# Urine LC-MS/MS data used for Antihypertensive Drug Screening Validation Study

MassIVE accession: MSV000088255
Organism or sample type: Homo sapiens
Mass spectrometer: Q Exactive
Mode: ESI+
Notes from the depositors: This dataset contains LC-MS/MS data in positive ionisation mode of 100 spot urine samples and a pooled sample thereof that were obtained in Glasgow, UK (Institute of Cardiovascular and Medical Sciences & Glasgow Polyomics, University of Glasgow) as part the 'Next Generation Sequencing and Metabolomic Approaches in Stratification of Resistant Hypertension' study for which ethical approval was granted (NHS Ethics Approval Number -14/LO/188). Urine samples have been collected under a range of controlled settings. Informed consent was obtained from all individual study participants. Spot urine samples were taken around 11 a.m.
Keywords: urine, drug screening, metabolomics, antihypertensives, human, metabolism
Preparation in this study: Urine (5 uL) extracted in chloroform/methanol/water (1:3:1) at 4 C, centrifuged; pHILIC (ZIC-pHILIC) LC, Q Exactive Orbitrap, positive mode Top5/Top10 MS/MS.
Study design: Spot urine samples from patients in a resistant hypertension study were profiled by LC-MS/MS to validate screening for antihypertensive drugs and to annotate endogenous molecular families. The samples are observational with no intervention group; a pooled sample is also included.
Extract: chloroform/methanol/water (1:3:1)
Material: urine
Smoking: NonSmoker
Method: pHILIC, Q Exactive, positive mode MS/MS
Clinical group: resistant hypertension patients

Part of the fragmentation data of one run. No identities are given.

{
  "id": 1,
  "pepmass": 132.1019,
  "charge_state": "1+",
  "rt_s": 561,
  "peak_mz": [58.066, 59.073, 114.091, 132.103],
  "rel": [62, 34, 5, 100]
}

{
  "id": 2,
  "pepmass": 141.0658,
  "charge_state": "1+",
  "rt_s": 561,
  "peak_mz": [54.034, 68.050, 70.065, 72.081, 81.045, 95.060, 97.076, 98.096, 99.055, 123.055, 141.066],
  "rel": [4, 7, 7, 9, 100, 54, 6, 5, 4, 89, 26]
}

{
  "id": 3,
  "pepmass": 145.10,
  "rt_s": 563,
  "peak_mz": [58.066, 59.069, 62.929, 84.081, 85.084, 99.100, 103.059, 103.955, 121.967],
  "rel": [34, 23, 100, 14, 32, 7, 5, 5, 94]
}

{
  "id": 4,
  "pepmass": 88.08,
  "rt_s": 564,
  "peak_mz": [53.039, 70.065, 71.049],
  "rel": [5, 100, 5]
}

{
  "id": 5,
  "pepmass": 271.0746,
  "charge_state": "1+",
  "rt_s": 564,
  "peak_mz": [96.044, 112.022, 121.011, 140.016, 149.006, 166.032, 182.027, 208.042],
  "rel": [33, 8, 4, 100, 4, 12, 40, 18]
}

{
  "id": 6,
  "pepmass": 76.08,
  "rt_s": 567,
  "peak_mz": [58.065, 59.073],
  "rel": [100, 59]
}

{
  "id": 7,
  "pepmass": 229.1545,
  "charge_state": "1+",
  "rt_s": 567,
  "peak_mz": [58.065, 59.073, 60.081, 68.050, 70.065, 96.081, 114.055, 114.091, 124.075, 142.087, 229.153],
  "rel": [9, 2, 7, 3, 70, 7, 4, 4, 3, 30, 100]
}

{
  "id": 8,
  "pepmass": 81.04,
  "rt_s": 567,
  "peak_mz": [53.998, 54.034],
  "rel": [35, 100]
}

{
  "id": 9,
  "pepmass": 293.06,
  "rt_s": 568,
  "peak_mz": [65.039, 66.042, 67.042, 94.053, 135.063, 199.025, 204.008, 227.101, 248.035],
  "rel": [11, 4, 5, 4, 4, 9, 41, 8, 100]
}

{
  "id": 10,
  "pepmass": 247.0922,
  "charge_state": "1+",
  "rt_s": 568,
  "peak_mz": [57.034, 61.028, 69.033, 70.029, 71.013, 85.028, 87.055, 88.039, 90.055, 96.044, 97.029, 111.055, 114.055, 114.066, 115.039, 115.069, 133.061, 157.061, 183.075, 247.093],
  "rel": [1, 1, 5, 5, 9, 18, 3, 7, 27, 1, 20, 23, 1, 6, 12, 5, 3, 21, 1, 100]
}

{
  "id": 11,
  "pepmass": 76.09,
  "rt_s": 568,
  "peak_mz": [58.065, 59.073],
  "rel": [100, 61]
}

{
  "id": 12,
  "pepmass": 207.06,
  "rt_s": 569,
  "peak_mz": [58.066, 59.073, 76.075, 132.068, 132.101, 207.058],
  "rel": [26, 15, 4, 15, 100, 8]
}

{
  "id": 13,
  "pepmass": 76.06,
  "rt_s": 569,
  "peak_mz": [58.065, 59.073],
  "rel": [100, 60]
}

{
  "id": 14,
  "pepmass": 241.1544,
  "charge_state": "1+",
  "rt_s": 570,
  "peak_mz": [58.065, 70.065, 84.081, 98.096, 128.107, 144.101, 196.097, 241.153],
  "rel": [32, 7, 14, 2, 3, 1, 5, 100]
}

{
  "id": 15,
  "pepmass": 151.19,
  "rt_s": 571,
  "peak_mz": [58.066, 59.073, 76.076],
  "rel": [32, 27, 100]
}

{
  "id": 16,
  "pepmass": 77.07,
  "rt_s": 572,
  "peak_mz": [59.069, 60.077],
  "rel": [100, 66]
}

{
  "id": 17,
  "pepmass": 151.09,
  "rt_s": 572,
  "peak_mz": [58.065, 59.073, 76.076],
  "rel": [30, 24, 100]
}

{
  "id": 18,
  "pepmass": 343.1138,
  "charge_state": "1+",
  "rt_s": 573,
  "peak_mz": [53.039, 104.049, 132.045, 150.055],
  "rel": [3, 20, 100, 11]
}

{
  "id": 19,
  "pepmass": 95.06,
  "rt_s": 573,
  "peak_mz": [53.998, 54.034, 68.050, 95.060],
  "rel": [100, 55, 6, 45]
}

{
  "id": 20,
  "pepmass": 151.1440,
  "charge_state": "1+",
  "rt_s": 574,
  "peak_mz": [58.066, 59.073, 76.076],
  "rel": [30, 27, 100]
}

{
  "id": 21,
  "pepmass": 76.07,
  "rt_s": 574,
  "peak_mz": [58.065, 59.073],
  "rel": [100, 58]
}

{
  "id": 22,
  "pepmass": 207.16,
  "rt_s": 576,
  "peak_mz": [58.066, 59.073, 76.076, 132.068, 132.103],
  "rel": [24, 16, 3, 11, 100]
}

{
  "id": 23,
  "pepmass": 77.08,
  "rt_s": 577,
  "peak_mz": [59.069, 60.077, 77.079],
  "rel": [100, 66, 30]
}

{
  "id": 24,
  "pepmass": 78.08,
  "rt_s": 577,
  "peak_mz": [58.065, 59.073, 60.066, 60.072, 61.073, 61.080, 78.080],
  "rel": [100, 58, 6, 17, 4, 11, 29]
}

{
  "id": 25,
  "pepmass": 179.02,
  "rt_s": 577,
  "peak_mz": [58.065, 59.073, 90.916, 102.952, 104.968, 119.992, 122.978, 156.007],
  "rel": [50, 4, 9, 11, 24, 35, 4, 100]
}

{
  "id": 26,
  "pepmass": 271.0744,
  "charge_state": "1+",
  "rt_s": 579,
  "peak_mz": [96.044, 112.022, 140.016, 149.006, 166.032, 182.027, 208.042, 225.069],
  "rel": [36, 10, 100, 5, 11, 42, 19, 3]
}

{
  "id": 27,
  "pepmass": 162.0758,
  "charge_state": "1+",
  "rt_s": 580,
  "peak_mz": [55.018, 55.054, 62.060, 70.029, 70.065, 73.028, 98.060, 101.023, 116.070, 116.107, 126.055, 144.065],
  "rel": [17, 6, 10, 11, 4, 5, 31, 11, 5, 4, 100, 48]
}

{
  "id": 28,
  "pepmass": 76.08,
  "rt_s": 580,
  "peak_mz": [58.065, 59.073],
  "rel": [100, 61]
}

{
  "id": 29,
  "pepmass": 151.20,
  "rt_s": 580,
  "peak_mz": [58.066, 59.073, 76.076],
  "rel": [35, 28, 100]
}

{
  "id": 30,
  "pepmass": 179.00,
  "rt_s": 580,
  "peak_mz": [58.066, 90.916, 100.937, 102.952, 104.968, 106.947, 119.991, 122.978, 136.994, 151.981, 156.007, 160.994],
  "rel": [53, 17, 10, 13, 49, 4, 73, 12, 5, 3, 100, 8]
}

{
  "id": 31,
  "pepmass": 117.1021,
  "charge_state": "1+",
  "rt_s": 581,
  "peak_mz": [58.065, 59.073, 76.076],
  "rel": [95, 58, 100]
}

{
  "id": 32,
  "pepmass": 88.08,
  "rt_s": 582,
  "peak_mz": [56.055, 64.062, 70.065, 71.049],
  "rel": [3, 3, 100, 6]
}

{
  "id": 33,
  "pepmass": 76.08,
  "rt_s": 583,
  "peak_mz": [58.065, 59.073],
  "rel": [100, 61]
}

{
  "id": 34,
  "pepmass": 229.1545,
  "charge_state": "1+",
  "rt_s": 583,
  "peak_mz": [58.065, 60.081, 68.050, 70.065, 96.081, 114.055, 114.091, 142.087, 229.153],
  "rel": [10, 6, 2, 65, 8, 5, 3, 26, 100]
}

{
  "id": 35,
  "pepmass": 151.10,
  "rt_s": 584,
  "peak_mz": [58.066, 59.073, 76.076],
  "rel": [31, 26, 100]
}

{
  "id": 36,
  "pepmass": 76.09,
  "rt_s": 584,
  "peak_mz": [58.066, 59.073],
  "rel": [100, 58]
}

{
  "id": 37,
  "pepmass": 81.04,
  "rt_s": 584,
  "peak_mz": [53.998, 54.034],
  "rel": [34, 100]
}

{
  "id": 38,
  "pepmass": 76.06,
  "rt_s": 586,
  "peak_mz": [58.065, 59.073],
  "rel": [100, 62]
}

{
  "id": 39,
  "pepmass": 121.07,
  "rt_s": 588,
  "peak_mz": [58.066, 59.069, 103.059, 104.066, 121.068],
  "rel": [35, 100, 5, 9, 54]
}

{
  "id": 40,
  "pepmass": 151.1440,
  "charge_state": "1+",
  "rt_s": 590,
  "peak_mz": [58.066, 59.073, 76.076],
  "rel": [31, 24, 100]
}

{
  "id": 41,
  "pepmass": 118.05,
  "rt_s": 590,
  "peak_mz": [58.065, 59.073],
  "rel": [100, 64]
}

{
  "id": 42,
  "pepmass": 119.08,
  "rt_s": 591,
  "peak_mz": [58.066, 59.069, 59.073, 60.077],
  "rel": [65, 100, 36, 62]
}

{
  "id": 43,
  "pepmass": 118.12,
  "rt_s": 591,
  "peak_mz": [58.065, 59.073],
  "rel": [100, 53]
}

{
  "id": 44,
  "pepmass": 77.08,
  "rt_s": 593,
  "peak_mz": [59.069, 60.077, 77.079],
  "rel": [100, 61, 31]
}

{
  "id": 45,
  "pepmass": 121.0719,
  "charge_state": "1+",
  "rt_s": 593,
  "peak_mz": [58.066, 59.069, 61.040, 104.066, 121.068],
  "rel": [15, 36, 100, 4, 20]
}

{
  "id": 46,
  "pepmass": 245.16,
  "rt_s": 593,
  "peak_mz": [60.044, 70.065, 71.049, 71.061, 72.081, 74.023, 112.076, 115.087, 116.071, 125.108, 127.087, 141.998, 157.098, 158.081, 158.129, 161.848, 172.109, 175.107, 203.152, 214.117, 228.120, 245.160],
  "rel": [2, 63, 6, 38, 6, 6, 3, 18, 15, 3, 3, 3, 12, 22, 2, 3, 5, 18, 3, 15, 2, 100]
}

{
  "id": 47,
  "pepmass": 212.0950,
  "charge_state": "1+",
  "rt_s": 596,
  "peak_mz": [53.002, 58.065, 59.049, 70.065, 72.081, 84.081, 86.096, 88.075, 90.091, 96.081, 123.011, 126.127, 141.021, 168.068, 212.096],
  "rel": [2, 15, 2, 2, 12, 1, 1, 3, 7, 1, 13, 1, 1, 4, 100]
}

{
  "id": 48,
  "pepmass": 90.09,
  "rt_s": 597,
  "peak_mz": [57.057, 70.065, 72.081, 90.091],
  "rel": [3, 12, 100, 53]
}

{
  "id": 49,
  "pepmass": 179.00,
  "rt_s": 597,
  "peak_mz": [90.916, 100.937, 102.952, 104.968, 119.992, 122.978, 130.947, 136.994, 145.993, 151.981, 160.994, 167.062],
  "rel": [27, 8, 22, 68, 100, 27, 5, 8, 5, 6, 16, 4]
}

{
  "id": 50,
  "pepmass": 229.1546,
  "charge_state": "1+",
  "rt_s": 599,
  "peak_mz": [58.065, 60.081, 68.050, 70.065, 96.081, 114.055, 114.091, 124.076, 142.087, 229.153],
  "rel": [9, 5, 2, 64, 7, 5, 3, 2, 30, 100]
}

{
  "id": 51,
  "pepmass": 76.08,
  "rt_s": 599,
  "peak_mz": [58.065, 59.073],
  "rel": [100, 59]
}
